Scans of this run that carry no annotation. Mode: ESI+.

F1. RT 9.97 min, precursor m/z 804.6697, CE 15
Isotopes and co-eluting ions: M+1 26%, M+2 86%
│ m/z │ Rel. Int. │
│ 176.876 │ 100 │
│ 178.874 │ 16 │
│ 314.787 │ 40 │
│ 316.786 │ 10 │
│ 370.751 │ 7 │
│ 412.763 │ 28 │
│ 414.759 │ 6 │
│ 414.769 │ 3 │
│ 452.701 │ 7 │
│ 454.696 │ 4 │
│ 468.726 │ 3 │
│ 510.739 │ 7 │
│ 512.735 │ 4 │
│ 592.606 │ 2 │
│ 608.716 │ 3 │

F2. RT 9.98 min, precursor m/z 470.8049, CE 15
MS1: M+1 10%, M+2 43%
│ m/z │ Rel. Int. │
│ 176.875 │ 100 │
│ 178.874 │ 23 │

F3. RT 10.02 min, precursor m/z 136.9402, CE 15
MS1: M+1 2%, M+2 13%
│ m/z │ Rel. Int. │
│ 101.856 │ 61 │
│ 104.923 │ 31 │
│ 104.965 │ 29 │
│ 105.883 │ 55 │
│ 107.013 │ 49 │
│ 107.893 │ 55 │
│ 109.914 │ 40 │
│ 110.129 │ 38 │
│ 111.942 │ 67 │
│ 112.015 │ 71 │
│ 112.055 │ 33 │
│ 114.023 │ 63 │
│ 114.937 │ 55 │
│ 114.961 │ 55 │
│ 115.136 │ 49 │
│ 118.944 │ 76 │
│ 119.944 │ 61 │
│ 120.012 │ 92 │
│ 121.895 │ 42 │
│ 122.834 │ 57 │
│ 127.050 │ 31 │
│ 128.907 │ 57 │
│ 128.995 │ 55 │
│ 129.091 │ 100 │
│ 129.167 │ 47 │
│ 131.909 │ 43 │
│ 132.968 │ 51 │
│ 134.840 │ 63 │

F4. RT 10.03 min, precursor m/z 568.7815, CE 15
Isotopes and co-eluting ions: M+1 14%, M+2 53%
│ m/z │ Rel. Int. │
│ 176.876 │ 100 │
│ 178.874 │ 20 │

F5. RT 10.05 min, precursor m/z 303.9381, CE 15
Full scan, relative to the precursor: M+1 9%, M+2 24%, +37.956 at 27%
│ m/z │ Rel. Int. │
│ 119.927 │ 4 │
│ 121.921 │ 3 │
│ 162.877 │ 5 │
│ 189.982 │ 4 │
│ 202.129 │ 4 │
│ 206.977 │ 8 │
│ 212.237 │ 100 │
│ 213.240 │ 22 │
│ 225.163 │ 13 │
│ 231.896 │ 4 │
│ 242.914 │ 3 │
│ 243.260 │ 4 │
│ 244.912 │ 3 │
│ 246.912 │ 6 │
│ 285.930 │ 5 │

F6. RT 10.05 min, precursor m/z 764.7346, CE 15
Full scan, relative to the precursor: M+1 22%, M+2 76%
│ m/z │ Rel. Int. │
│ 176.876 │ 100 │
│ 178.874 │ 16 │
│ 314.786 │ 6 │
│ 370.755 │ 2 │
│ 372.828 │ 4 │
│ 412.762 │ 3 │

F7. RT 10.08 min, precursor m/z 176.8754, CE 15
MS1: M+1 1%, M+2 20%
│ m/z │ Rel. Int. │
│ 100.093 │ 14 │
│ 100.104 │ 33 │
│ 102.976 │ 14 │
│ 106.011 │ 55 │
│ 106.978 │ 23 │
│ 114.016 │ 16 │
│ 115.948 │ 12 │
│ 116.132 │ 54 │
│ 123.022 │ 14 │
│ 123.889 │ 17 │
│ 132.912 │ 15 │
│ 133.862 │ 33 │
│ 136.932 │ 14 │
│ 145.055 │ 41 │
│ 148.916 │ 36 │
│ 157.826 │ 39 │
│ 159.198 │ 13 │
│ 159.969 │ 18 │
│ 162.093 │ 37 │
│ 164.058 │ 21 │
│ 166.902 │ 14 │
│ 167.021 │ 13 │
│ 170.884 │ 15 │
│ 170.933 │ 43 │
│ 173.087 │ 18 │
│ 176.877 │ 100 │

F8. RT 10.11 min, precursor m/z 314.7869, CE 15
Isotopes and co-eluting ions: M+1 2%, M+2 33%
│ m/z │ Rel. Int. │
│ 132.888 │ 8 │
│ 174.891 │ 3 │
│ 176.876 │ 100 │
│ 178.872 │ 14 │
│ 178.879 │ 5 │
│ 180.876 │ 2 │
│ 203.865 │ 3 │
│ 256.111 │ 2 │

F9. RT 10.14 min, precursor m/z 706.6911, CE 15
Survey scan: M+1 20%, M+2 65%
│ m/z │ Rel. Int. │
│ 112.084 │ 3 │
│ 169.130 │ 4 │
│ 176.875 │ 100 │
│ 178.871 │ 5 │
│ 178.877 │ 13 │
│ 182.048 │ 3 │
│ 197.102 │ 3 │
│ 231.038 │ 3 │
│ 232.901 │ 6 │
│ 234.901 │ 4 │
│ 313.161 │ 3 │
│ 314.780 │ 6 │
│ 336.039 │ 3 │
│ 403.057 │ 3 │
│ 431.088 │ 3 │
│ 433.198 │ 3 │
│ 456.845 │ 4 │
│ 472.448 │ 5 │
│ 508.712 │ 5 │
│ 510.716 │ 3 │
│ 536.115 │ 3 │
│ 574.194 │ 4 │
│ 579.589 │ 4 │
│ 645.783 │ 3 │
│ 664.287 │ 6 │
│ 692.315 │ 6 │
│ 698.814 │ 5 │
│ 702.720 │ 4 │

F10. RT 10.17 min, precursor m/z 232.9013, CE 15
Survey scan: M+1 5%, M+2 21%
│ m/z │ Rel. Int. │
│ 105.047 │ 90 │
│ 108.081 │ 51 │
│ 110.060 │ 59 │
│ 115.033 │ 67 │
│ 123.090 │ 100 │
│ 144.104 │ 64 │
│ 153.077 │ 54 │
│ 189.064 │ 51 │
│ 189.120 │ 79 │
│ 189.823 │ 38 │
│ 192.029 │ 64 │
│ 216.045 │ 90 │
│ 226.204 │ 49 │

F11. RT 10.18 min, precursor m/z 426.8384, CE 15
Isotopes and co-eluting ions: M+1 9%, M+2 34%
│ m/z │ Rel. Int. │
│ 134.032 │ 5 │
│ 136.062 │ 22 │
│ 137.066 │ 3 │
│ 147.067 │ 3 │
│ 148.064 │ 4 │
│ 152.944 │ 3 │
│ 161.133 │ 3 │
│ 171.020 │ 7 │
│ 175.054 │ 10 │
│ 176.875 │ 100 │
│ 177.877 │ 3 │
│ 178.099 │ 3 │
│ 178.874 │ 13 │
│ 192.005 │ 3 │
│ 195.110 │ 3 │
│ 232.897 │ 6 │
│ 232.904 │ 13 │
│ 234.119 │ 3 │
│ 235.147 │ 5 │
│ 256.137 │ 5 │
│ 267.111 │ 3 │
│ 306.026 │ 4 │
│ 309.283 │ 4 │
│ 317.194 │ 3 │
│ 325.405 │ 5 │
│ 341.018 │ 3 │
│ 369.043 │ 3 │
│ 409.932 │ 3 │

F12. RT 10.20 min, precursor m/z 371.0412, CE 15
│ m/z │ Rel. Int. │
│ 109.050 │ 2 │
│ 110.072 │ 3 │
│ 119.034 │ 6 │
│ 119.038 │ 3 │
│ 136.062 │ 100 │
│ 137.062 │ 3 │
│ 137.066 │ 5 │
│ 172.044 │ 2 │
│ 176.876 │ 48 │
│ 178.875 │ 11 │
│ 197.166 │ 3 │
│ 200.040 │ 3 │
│ 353.033 │ 3 │

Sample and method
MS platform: Waters SYNAPT G2-S
